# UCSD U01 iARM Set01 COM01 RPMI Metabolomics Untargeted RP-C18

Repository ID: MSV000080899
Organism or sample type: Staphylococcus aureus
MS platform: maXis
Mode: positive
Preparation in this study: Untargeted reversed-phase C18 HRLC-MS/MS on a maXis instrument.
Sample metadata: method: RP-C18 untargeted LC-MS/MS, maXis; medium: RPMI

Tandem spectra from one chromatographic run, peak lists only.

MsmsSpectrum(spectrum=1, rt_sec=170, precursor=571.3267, mzs=[70.074, 86.105, 110.080, 120.090, 133.070, 169.143, 197.139, 213.098, 215.150, 216.153, 217.131, 225.134, 226.129, 230.124, 231.127, 235.129, 243.145, 244.146, 245.141, 266.136, 314.183, 314.665, 329.195, 331.174, 342.216, 363.191, 428.230], intensities=[9, 3, 4, 2, 6, 2, 7, 12, 47, 6, 9, 3, 5, 100, 12, 3, 25, 5, 3, 4, 8, 4, 7, 4, 2, 4, 7])

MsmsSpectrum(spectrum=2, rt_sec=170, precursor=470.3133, mzs=[70.074, 86.105, 98.069, 110.080, 126.064, 127.096, 129.111, 130.059, 147.086, 148.089, 155.091, 169.143, 170.147, 171.122, 183.159, 184.162, 197.139, 205.128, 211.155, 212.157, 226.166, 243.145, 244.142, 254.161, 260.172, 261.175, 268.177, 302.184, 324.242, 339.217, 339.253, 340.200, 357.227, 358.230, 359.205, 470.314], intensities=[20, 19, 3, 4, 4, 9, 4, 17, 59, 4, 25, 36, 3, 2, 100, 14, 14, 3, 70, 9, 9, 3, 2, 8, 31, 5, 7, 13, 6, 3, 6, 2, 50, 13, 5, 24])

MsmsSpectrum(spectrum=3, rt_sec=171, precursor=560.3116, mzs=[70.074, 86.105, 140.080, 168.076, 185.102, 199.118, 203.113, 204.116, 217.129, 218.133, 231.109, 232.112, 330.216, 344.196], intensities=[6, 6, 3, 3, 3, 3, 38, 4, 100, 12, 53, 6, 5, 4])

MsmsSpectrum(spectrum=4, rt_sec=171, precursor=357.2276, mzs=[70.074, 84.053, 84.090, 86.105, 101.080, 102.064, 110.080, 115.096, 118.096, 120.090, 129.075, 129.111, 130.059, 130.115, 131.128, 138.137, 148.070, 181.109, 181.144, 182.140, 183.123, 183.160, 195.124, 197.139, 198.134, 200.186, 210.171, 214.165, 226.130, 227.132, 228.145, 228.182, 229.129, 294.195, 325.236, 342.265], intensities=[24, 52, 42, 66, 12, 19, 16, 35, 8, 6, 7, 100, 25, 9, 11, 6, 30, 6, 17, 6, 27, 16, 6, 16, 29, 7, 14, 9, 60, 8, 34, 14, 19, 8, 9, 8])

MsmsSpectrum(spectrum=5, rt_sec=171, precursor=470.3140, mzs=[70.074, 86.105, 98.069, 110.080, 126.064, 127.096, 129.111, 130.059, 147.086, 148.088, 155.091, 156.092, 169.144, 170.147, 171.122, 183.160, 184.163, 197.139, 205.128, 211.155, 212.157, 215.150, 226.166, 243.145, 244.141, 254.162, 260.173, 261.175, 268.178, 302.185, 324.242, 339.253, 357.227, 358.231, 359.209, 470.314], intensities=[20, 18, 3, 5, 3, 10, 5, 17, 55, 3, 28, 3, 45, 4, 4, 100, 13, 16, 3, 64, 10, 3, 11, 3, 3, 9, 28, 4, 6, 14, 6, 8, 44, 10, 6, 21])

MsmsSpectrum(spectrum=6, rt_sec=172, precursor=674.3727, mzs=[70.074, 143.127, 147.086, 171.123, 227.114, 233.140, 234.143, 244.141, 245.144, 261.135, 268.178, 407.208, 504.263, 505.266, 674.373], intensities=[3, 3, 10, 3, 3, 13, 2, 100, 13, 8, 6, 6, 24, 8, 3])

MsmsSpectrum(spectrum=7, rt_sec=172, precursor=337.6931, mzs=[70.074, 71.078, 72.090, 84.053, 84.089, 86.105, 101.080, 107.058, 110.080, 115.096, 119.058, 129.111, 130.059, 131.062, 136.085, 137.088, 141.112, 143.127, 144.131, 147.086, 148.089, 164.081, 169.107, 169.143, 171.123, 197.140, 198.135, 227.114, 228.118, 233.140, 234.142, 244.141, 245.143, 261.135, 262.139, 268.177], intensities=[50, 3, 26, 10, 2, 2, 3, 3, 2, 6, 3, 4, 56, 3, 49, 5, 2, 83, 7, 84, 4, 2, 2, 3, 12, 3, 3, 28, 3, 59, 8, 100, 9, 15, 2, 3])

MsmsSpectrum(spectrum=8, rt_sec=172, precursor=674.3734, mzs=[70.074, 143.127, 147.086, 171.123, 227.114, 233.140, 234.143, 244.141, 245.144, 261.135, 268.178, 407.208, 504.264, 505.267, 674.374], intensities=[4, 3, 12, 3, 4, 14, 2, 100, 14, 9, 6, 6, 24, 7, 3])

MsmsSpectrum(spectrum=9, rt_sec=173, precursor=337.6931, mzs=[70.074, 71.078, 72.090, 84.054, 98.069, 101.080, 107.058, 115.096, 119.058, 130.059, 131.062, 136.085, 137.088, 141.112, 143.128, 144.131, 147.086, 148.089, 155.092, 169.108, 169.144, 171.123, 197.139, 198.134, 226.130, 227.114, 228.117, 233.140, 234.143, 244.141, 245.144, 261.136, 268.178], intensities=[53, 3, 31, 11, 3, 3, 2, 6, 2, 55, 3, 49, 5, 3, 88, 7, 82, 5, 2, 2, 3, 13, 3, 3, 2, 29, 3, 61, 9, 100, 11, 15, 3])

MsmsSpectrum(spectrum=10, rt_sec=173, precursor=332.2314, mzs=[69.079, 72.090, 74.069, 86.105, 87.108, 101.080, 110.080, 118.096, 125.116, 127.132, 128.116, 129.111, 136.085, 142.132, 152.116, 155.128, 169.144, 173.138, 174.143, 183.123, 185.175, 187.155, 188.157, 197.140, 201.134, 215.151, 219.145, 220.148, 229.130], intensities=[2, 7, 24, 100, 5, 3, 2, 27, 3, 2, 3, 4, 3, 31, 8, 9, 3, 38, 2, 6, 3, 41, 3, 4, 18, 11, 69, 5, 4])

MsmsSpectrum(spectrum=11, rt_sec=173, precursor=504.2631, mzs=[70.074, 86.105, 102.064, 104.062, 110.080, 129.112, 130.059, 136.085, 141.112, 147.086, 155.091, 156.088, 169.143, 173.138, 182.057, 183.087, 185.102, 186.135, 188.084, 197.139, 201.135, 203.115, 209.110, 215.150, 227.123, 229.166, 233.107, 233.140, 244.141, 245.126, 247.139, 261.134, 284.137, 391.223, 419.219, 439.232], intensities=[26, 24, 6, 6, 60, 19, 12, 10, 6, 40, 9, 7, 7, 9, 7, 8, 6, 9, 8, 11, 12, 9, 6, 19, 30, 21, 14, 26, 100, 35, 8, 8, 6, 16, 9, 7])

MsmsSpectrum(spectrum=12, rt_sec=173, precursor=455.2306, mzs=[70.074, 72.090, 84.054, 86.105, 102.064, 110.080, 115.096, 118.096, 129.112, 155.102, 167.092, 169.143, 183.124, 183.160, 186.097, 195.087, 197.139, 198.135, 213.098, 215.150, 216.153, 226.131, 229.129, 241.093, 249.111, 266.137, 267.139, 288.121, 299.186, 305.149, 323.160, 324.163, 408.252, 409.252, 436.246, 437.248], intensities=[23, 4, 12, 6, 8, 30, 7, 7, 4, 18, 8, 15, 9, 4, 5, 8, 4, 4, 8, 100, 13, 10, 10, 6, 8, 28, 4, 6, 4, 12, 27, 3, 18, 4, 35, 7])

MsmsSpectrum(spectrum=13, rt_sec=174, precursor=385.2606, mzs=[70.074, 86.106, 127.096, 128.099, 143.128, 155.092, 156.095, 169.144, 171.123, 215.151, 216.154, 226.167, 244.178, 254.162, 255.147, 272.174, 273.176], intensities=[16, 7, 34, 3, 4, 39, 3, 7, 4, 100, 10, 4, 2, 2, 4, 26, 3])

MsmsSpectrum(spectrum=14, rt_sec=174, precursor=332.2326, mzs=[69.078, 70.075, 72.090, 74.069, 84.054, 84.089, 86.106, 87.108, 101.081, 110.080, 118.096, 120.090, 125.117, 128.117, 129.112, 130.075, 136.085, 142.132, 152.117, 155.128, 157.087, 158.072, 173.140, 175.099, 183.122, 184.111, 185.176, 187.155, 188.159, 197.141, 201.135, 215.150, 219.146, 220.151, 231.182, 296.191], intensities=[3, 6, 11, 19, 5, 6, 100, 3, 4, 11, 17, 5, 5, 4, 16, 5, 4, 23, 7, 7, 3, 3, 28, 2, 3, 3, 11, 32, 3, 2, 16, 7, 45, 6, 4, 4])

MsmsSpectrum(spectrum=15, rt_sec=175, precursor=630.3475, mzs=[70.075, 120.090, 129.112, 130.059, 147.086, 215.151, 222.135, 227.115, 240.146, 244.142, 245.144, 272.173, 337.202, 359.223, 369.207, 385.260, 387.219, 388.222, 391.214, 392.217, 456.279, 484.274, 630.348], intensities=[3, 2, 6, 2, 16, 9, 3, 6, 8, 100, 16, 3, 3, 3, 7, 5, 8, 2, 11, 3, 2, 4, 30])

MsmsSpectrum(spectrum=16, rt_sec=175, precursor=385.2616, mzs=[70.075, 86.106, 127.096, 128.100, 143.128, 155.092, 156.095, 169.145, 171.124, 215.151, 216.154, 226.168, 254.164, 255.148, 272.174, 273.177], intensities=[20, 10, 42, 3, 4, 42, 3, 7, 4, 100, 10, 3, 2, 4, 23, 3])

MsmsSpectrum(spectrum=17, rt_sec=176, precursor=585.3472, mzs=[70.075, 86.106, 101.080, 115.097, 131.128, 148.071, 169.145, 197.140, 198.136, 199.119, 200.123, 208.110, 214.167, 225.136, 226.131, 227.115, 228.118, 229.131, 242.163, 247.142, 261.157, 307.191, 325.202, 326.191, 339.218, 340.220, 344.198, 345.200, 371.209, 389.221, 410.294, 438.290, 469.249, 486.276, 487.279, 585.348], intensities=[10, 11, 7, 5, 17, 9, 11, 17, 12, 29, 3, 5, 9, 9, 47, 46, 6, 20, 18, 10, 4, 4, 15, 5, 16, 3, 100, 19, 7, 5, 3, 7, 7, 33, 9, 30])

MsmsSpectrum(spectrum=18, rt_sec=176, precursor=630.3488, mzs=[70.074, 120.090, 129.112, 130.060, 147.087, 215.151, 222.137, 227.115, 240.147, 244.142, 245.145, 272.174, 337.202, 359.225, 369.209, 385.262, 387.220, 391.215, 392.218, 456.280, 484.275, 630.349], intensities=[2, 2, 5, 3, 16, 13, 3, 6, 8, 100, 16, 5, 3, 3, 8, 7, 8, 11, 3, 2, 4, 29])

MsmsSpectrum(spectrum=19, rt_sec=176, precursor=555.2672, mzs=[70.075, 120.091, 136.086, 137.089, 147.087, 148.071, 183.160, 211.156, 227.115, 244.142, 245.126, 246.129, 283.158, 284.161, 408.196, 553.357], intensities=[8, 17, 25, 2, 6, 2, 5, 9, 3, 32, 100, 13, 14, 3, 2, 5])

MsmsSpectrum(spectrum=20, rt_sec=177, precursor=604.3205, mzs=[70.075, 72.090, 116.080, 136.086, 137.089, 169.144, 170.148, 197.140, 198.143, 201.135, 227.115, 228.118, 229.130, 233.141, 234.144, 245.126, 261.136, 262.139, 293.127, 298.190, 326.186, 327.189, 342.196, 344.197, 360.208, 361.211, 423.242, 441.253, 442.256, 461.258, 462.262, 489.254, 490.257, 491.260, 507.265, 604.321], intensities=[15, 5, 18, 51, 5, 54, 7, 58, 7, 6, 77, 10, 14, 67, 11, 15, 100, 18, 4, 6, 89, 17, 11, 6, 42, 11, 3, 33, 9, 19, 5, 84, 26, 4, 4, 75])

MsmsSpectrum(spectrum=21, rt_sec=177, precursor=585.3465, mzs=[70.075, 86.106, 101.080, 115.096, 131.128, 148.071, 169.145, 183.124, 197.140, 198.136, 199.119, 200.122, 208.109, 214.167, 225.136, 226.131, 227.115, 228.119, 229.131, 230.133, 242.163, 243.165, 247.142, 325.202, 326.189, 339.218, 344.197, 345.200, 346.203, 371.209, 389.219, 438.289, 469.249, 486.275, 487.279, 585.347], intensities=[9, 13, 4, 3, 19, 5, 6, 3, 11, 7, 30, 3, 6, 7, 8, 27, 48, 7, 22, 3, 17, 3, 11, 8, 5, 9, 100, 20, 3, 4, 3, 4, 4, 17, 5, 16])

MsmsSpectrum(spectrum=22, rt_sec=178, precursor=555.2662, mzs=[70.075, 120.090, 136.086, 137.089, 147.087, 148.070, 183.160, 211.156, 227.115, 244.142, 245.126, 246.129, 283.158, 284.161, 408.194, 553.357], intensities=[8, 18, 26, 3, 3, 3, 2, 4, 3, 14, 100, 14, 14, 3, 2, 2])

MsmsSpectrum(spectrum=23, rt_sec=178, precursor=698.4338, mzs=[70.075, 143.128, 171.124, 183.161, 184.164, 199.119, 211.156, 212.159, 215.151, 217.130, 218.133, 228.183, 268.179, 269.183, 272.174, 284.210, 294.195, 295.198, 300.169, 312.207, 313.210, 318.181, 319.184, 365.235, 381.266, 383.246, 384.249, 385.261, 454.321, 464.306, 482.317, 483.320, 510.313, 528.324, 529.328, 698.435], intensities=[6, 6, 10, 36, 4, 9, 46, 6, 16, 62, 6, 4, 25, 4, 4, 3, 20, 3, 5, 100, 19, 44, 7, 6, 7, 14, 4, 5, 5, 3, 27, 9, 7, 56, 17, 6])

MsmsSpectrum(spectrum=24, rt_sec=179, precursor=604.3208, mzs=[70.075, 72.090, 116.080, 136.086, 137.089, 169.144, 170.147, 197.140, 198.143, 201.135, 227.115, 228.118, 229.130, 233.141, 234.144, 245.126, 261.137, 262.140, 293.127, 298.190, 326.186, 327.189, 342.197, 344.197, 360.208, 361.211, 423.242, 441.253, 442.256, 461.258, 462.262, 489.254, 490.257, 491.259, 507.265, 604.321], intensities=[16, 5, 19, 53, 5, 57, 6, 61, 8, 7, 79, 10, 14, 67, 11, 15, 100, 18, 4, 6, 90, 18, 11, 6, 42, 10, 4, 32, 8, 17, 5, 82, 25, 4, 3, 70])

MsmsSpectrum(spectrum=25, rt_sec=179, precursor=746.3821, mzs=[70.075, 129.112, 147.123, 167.092, 195.088, 217.146, 218.148, 226.167, 227.169, 244.178, 245.141, 245.181, 259.088, 260.091, 292.143, 315.181, 328.147, 356.143, 357.146, 391.250, 411.220, 439.216, 475.220, 476.223, 486.291, 488.307, 489.310, 503.216, 504.220, 655.358, 682.382, 683.385, 684.387, 746.382], intensities=[4, 3, 4, 3, 3, 32, 5, 9, 1, 57, 4, 7, 11, 1, 5, 2, 4, 7, 1, 3, 4, 2, 8, 2, 2, 12, 4, 4, 1, 2, 51, 21, 5, 100])

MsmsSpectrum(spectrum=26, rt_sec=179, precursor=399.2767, mzs=[70.075, 72.090, 86.106, 110.080, 139.096, 143.128, 171.123, 183.161, 215.152, 229.167, 230.171], intensities=[22, 5, 3, 3, 4, 20, 3, 8, 3, 100, 12])

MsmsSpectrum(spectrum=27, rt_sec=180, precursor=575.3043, mzs=[70.075, 86.106, 104.062, 120.090, 127.096, 132.112, 136.086, 155.092, 175.101, 183.160, 199.083, 201.135, 203.096, 211.156, 217.094, 217.146, 218.149, 226.131, 227.078, 229.166, 234.121, 245.090, 245.141, 247.142, 261.103, 316.202, 323.186, 331.176, 332.143, 332.178, 376.134, 376.188, 428.232, 429.235, 447.172, 575.305], intensities=[17, 8, 8, 35, 52, 19, 14, 9, 80, 22, 8, 8, 41, 14, 15, 60, 11, 25, 10, 10, 12, 17, 41, 19, 11, 10, 8, 59, 10, 11, 10, 8, 100, 25, 9, 31])

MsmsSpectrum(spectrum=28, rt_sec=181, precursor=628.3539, mzs=[70.074, 102.064, 127.097, 132.112, 141.113, 148.071, 155.092, 159.088, 169.108, 186.135, 187.083, 187.138, 197.140, 214.131, 215.150, 243.147, 244.144, 244.178, 245.130, 256.142, 259.105, 261.158, 284.138, 285.141, 300.169, 302.150, 318.181, 369.229, 397.226, 415.237, 416.240, 417.242, 628.353], intensities=[6, 4, 5, 3, 3, 2, 22, 2, 4, 22, 9, 2, 7, 6, 2, 16, 8, 6, 2, 8, 4, 5, 48, 8, 2, 6, 7, 3, 6, 100, 27, 3, 2])

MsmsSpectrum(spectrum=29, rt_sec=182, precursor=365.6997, mzs=[70.075, 84.055, 84.091, 86.106, 104.061, 110.081, 116.081, 120.091, 122.071, 127.095, 129.112, 130.076, 130.095, 136.087, 139.097, 147.123, 155.091, 156.091, 157.108, 159.103, 166.098, 167.093, 168.096, 183.161, 217.146, 218.148, 222.173, 226.167, 244.179, 245.142, 245.184, 246.145, 249.156, 250.174, 264.149, 294.177], intensities=[58, 9, 16, 21, 7, 30, 7, 21, 5, 5, 34, 6, 13, 13, 5, 43, 4, 6, 4, 4, 6, 100, 4, 8, 31, 8, 7, 9, 71, 8, 12, 4, 4, 5, 4, 7])

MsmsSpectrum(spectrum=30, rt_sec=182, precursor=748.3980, mzs=[70.075, 129.112, 147.123, 167.092, 185.104, 217.146, 218.149, 226.167, 233.108, 244.179, 245.140, 245.181, 246.145, 259.089, 261.104, 262.106, 340.148, 358.159, 359.162, 391.251, 472.260, 475.220, 477.237, 488.307, 489.311, 490.313, 505.233, 619.352, 682.382, 683.385, 730.388, 731.389, 746.383, 748.399], intensities=[5, 5, 7, 2, 4, 27, 4, 12, 11, 100, 14, 13, 2, 3, 22, 3, 4, 12, 2, 8, 3, 2, 3, 40, 13, 2, 4, 5, 12, 5, 9, 4, 24, 89])

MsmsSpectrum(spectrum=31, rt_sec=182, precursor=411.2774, mzs=[70.075, 86.106, 98.106, 110.081, 112.122, 113.080, 120.091, 129.112, 141.149, 153.113, 154.116, 155.092, 156.089, 169.144, 170.148, 181.108, 182.111, 183.160, 197.140, 198.143, 199.120, 201.135, 213.135, 215.151, 216.155, 244.179, 255.147, 298.191, 299.193, 411.276], intensities=[15, 4, 8, 4, 14, 5, 2, 2, 14, 100, 10, 2, 3, 55, 7, 30, 4, 2, 42, 7, 4, 3, 3, 82, 11, 3, 2, 49, 8, 2])

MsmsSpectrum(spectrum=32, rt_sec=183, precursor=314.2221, mzs=[69.078, 70.075, 72.091, 84.054, 84.090, 86.106, 98.106, 110.080, 112.122, 113.125, 118.096, 129.112, 141.149, 144.116, 155.095, 155.129, 156.131, 157.144, 169.144, 197.141, 201.135, 202.139], intensities=[3, 4, 3, 3, 2, 11, 15, 2, 35, 2, 3, 6, 8, 2, 3, 100, 8, 4, 22, 9, 59, 4])

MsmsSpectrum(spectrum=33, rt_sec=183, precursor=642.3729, mzs=[70.075, 115.097, 118.097, 143.129, 171.124, 198.136, 199.139, 226.132, 227.135, 229.132, 230.129, 241.096, 244.143, 247.143, 258.123, 268.180, 327.183, 338.151, 355.179, 356.181, 357.194, 358.185, 373.190, 375.206, 376.209, 396.243, 412.202, 454.251, 455.236, 456.239, 472.262, 473.265, 474.267, 497.294, 525.290, 642.374], intensities=[9, 13, 6, 6, 2, 24, 3, 84, 11, 6, 3, 4, 4, 2, 8, 2, 4, 3, 41, 9, 15, 5, 4, 10, 2, 2, 2, 5, 16, 4, 100, 27, 3, 3, 6, 4])

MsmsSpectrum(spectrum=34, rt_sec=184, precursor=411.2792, mzs=[70.075, 86.106, 98.106, 110.081, 112.122, 113.081, 127.096, 129.113, 141.149, 153.114, 154.116, 155.092, 169.145, 170.149, 181.109, 182.112, 197.141, 198.144, 199.120, 215.152, 216.155, 223.167, 244.179, 298.192, 299.195, 411.279], intensities=[14, 4, 7, 4, 12, 5, 2, 3, 14, 100, 10, 2, 56, 7, 32, 4, 39, 6, 3, 82, 9, 2, 3, 49, 8, 3])

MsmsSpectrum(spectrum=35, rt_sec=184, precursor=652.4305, mzs=[70.075, 147.087, 169.145, 185.177, 197.141, 213.173, 227.116, 244.143, 245.146, 310.229, 311.232, 381.305, 409.300, 440.271, 441.274, 652.431], intensities=[3, 11, 15, 7, 11, 13, 3, 100, 14, 17, 4, 3, 6, 17, 5, 3])

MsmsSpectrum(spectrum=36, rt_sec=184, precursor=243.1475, mzs=[70.074, 84.054, 86.107, 110.081, 130.060, 132.111, 197.140], intensities=[13, 100, 68, 5, 13, 21, 7])

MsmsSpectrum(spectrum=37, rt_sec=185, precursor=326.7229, mzs=[70.075, 71.078, 72.091, 84.054, 86.106, 87.109, 98.070, 101.081, 115.097, 130.061, 131.064, 147.088, 148.090, 169.146, 170.149, 183.162, 185.178, 186.181, 191.160, 197.142, 198.139, 211.158, 213.173, 214.177, 227.117, 228.120, 244.144, 245.147, 282.233, 310.230], intensities=[69, 4, 29, 12, 43, 3, 3, 3, 5, 59, 3, 87, 5, 77, 7, 14, 62, 7, 3, 18, 5, 13, 33, 3, 33, 3, 100, 9, 5, 8])

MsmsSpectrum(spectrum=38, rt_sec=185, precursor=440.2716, mzs=[70.075, 84.055, 84.091, 86.107, 102.065, 110.082, 115.098, 120.091, 129.113, 130.060, 136.086, 137.092, 147.088, 147.123, 148.072, 167.093, 169.145, 170.150, 183.161, 186.137, 197.142, 198.139, 210.172, 215.153, 217.147, 226.133, 226.169, 227.117, 244.144, 244.180, 245.146, 256.180, 292.181, 294.197, 353.236, 391.253], intensities=[26, 11, 8, 15, 6, 9, 9, 7, 43, 17, 30, 6, 47, 5, 10, 6, 29, 5, 7, 5, 12, 9, 5, 5, 9, 26, 5, 18, 100, 5, 18, 8, 10, 8, 6, 16])

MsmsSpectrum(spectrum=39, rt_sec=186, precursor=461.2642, mzs=[70.075, 101.081, 104.063, 113.081, 157.109, 158.112, 183.162, 205.113, 206.116, 229.168, 230.171, 233.110], intensities=[13, 5, 4, 2, 45, 4, 4, 24, 3, 100, 15, 3])

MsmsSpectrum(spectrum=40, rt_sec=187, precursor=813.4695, mzs=[183.161, 187.084, 199.120, 211.157, 215.152, 217.131, 218.134, 228.184, 268.180, 284.139, 286.155, 294.197, 312.208, 313.211, 318.182, 319.185, 359.210, 383.212, 387.207, 397.228, 411.279, 468.303, 496.299, 497.302, 498.279, 510.315, 528.327, 529.330, 530.332, 569.355, 579.340, 597.350, 598.354, 599.356, 627.400, 813.470], intensities=[20, 7, 5, 28, 6, 44, 5, 4, 6, 4, 11, 18, 88, 15, 43, 7, 9, 15, 5, 4, 4, 4, 15, 4, 11, 7, 100, 30, 6, 7, 8, 60, 22, 4, 6, 35])
